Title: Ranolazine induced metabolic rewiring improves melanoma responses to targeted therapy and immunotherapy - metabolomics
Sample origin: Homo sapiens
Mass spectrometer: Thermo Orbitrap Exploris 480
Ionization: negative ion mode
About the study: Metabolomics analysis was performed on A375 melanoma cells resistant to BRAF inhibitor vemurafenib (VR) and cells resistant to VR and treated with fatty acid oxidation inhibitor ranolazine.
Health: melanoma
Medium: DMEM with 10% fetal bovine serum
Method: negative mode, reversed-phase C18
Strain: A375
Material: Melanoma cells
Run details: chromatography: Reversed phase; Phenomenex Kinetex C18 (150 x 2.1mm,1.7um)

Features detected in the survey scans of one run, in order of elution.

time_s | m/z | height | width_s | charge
150 | 429.286 | 1.8e5 | 2 | -
150 | 219.175 | 1.7e5 | 3 | -
150 | 95.616 | 1.5e5 | 3 | -
150 | 337.215 | 1.4e5 | 1 | -
150 | 367.269 | 8.5e4 | 12 | -
150 | 387.294 | 8.1e4 | 14 | -
150 | 581.372 | 7.4e4 | 2 | -
150 | 398.258 | 6.4e4 | 3 | -
150 | 241.996 | 6.3e4 | 2 | -
150 | 143.035 | 6.2e4 | 8 | -
150 | 291.200 | 5.6e4 | 3 | -
151 | 271.228 | 3.7e5 | 2 | 1
151 | 418.344 | 1.8e5 | 4 | -
151 | 78.986 | 8.7e4 | 11 | -
151 | 580.361 | 7.5e4 | 4 | -
151 | 221.082 | 6.9e4 | 4 | -
151 | 215.051 | 6.5e4 | 12 | -
151 | 487.419 | 6.0e4 | 4 | -
151 | 100.934 | 7.2e4 | 6 | -
151 | 99.009 | 7.2e4 | 15 | -
151 | 329.191 | 6.6e4 | 1 | -
151 | 259.119 | 6.3e4 | 2 | -
151 | 369.259 | 6.0e4 | 4 | -
151 | 96.960 | 5.9e4 | 2 | -
151 | 186.114 | 5.0e4 | 2 | -
151 | 96.838 | 1.6e5 | 3 | -
151 | 680.478 | 9.3e4 | 6 | -
151 | 383.280 | 7.5e4 | 4 | -
151 | 867.540 | 7.5e4 | 3 | -
151 | 315.145 | 5.5e4 | 2 | -
151 | 84.009 | 9.8e4 | 8 | -
151 | 797.534 | 8.8e4 | 4 | -
151 | 96.949 | 7.8e4 | 2 | -
151 | 169.087 | 5.4e4 | 1 | -
151 | 134.866 | 5.1e4 | 4 | -
152 | 247.119 | 3.5e5 | 2 | -
152 | 631.513 | 1.6e5 | 2 | 1
152 | 389.335 | 7.4e4 | 13 | -
152 | 449.327 | 5.9e4 | 1 | -
153 | 157.051 | 3.0e5 | 1 | -
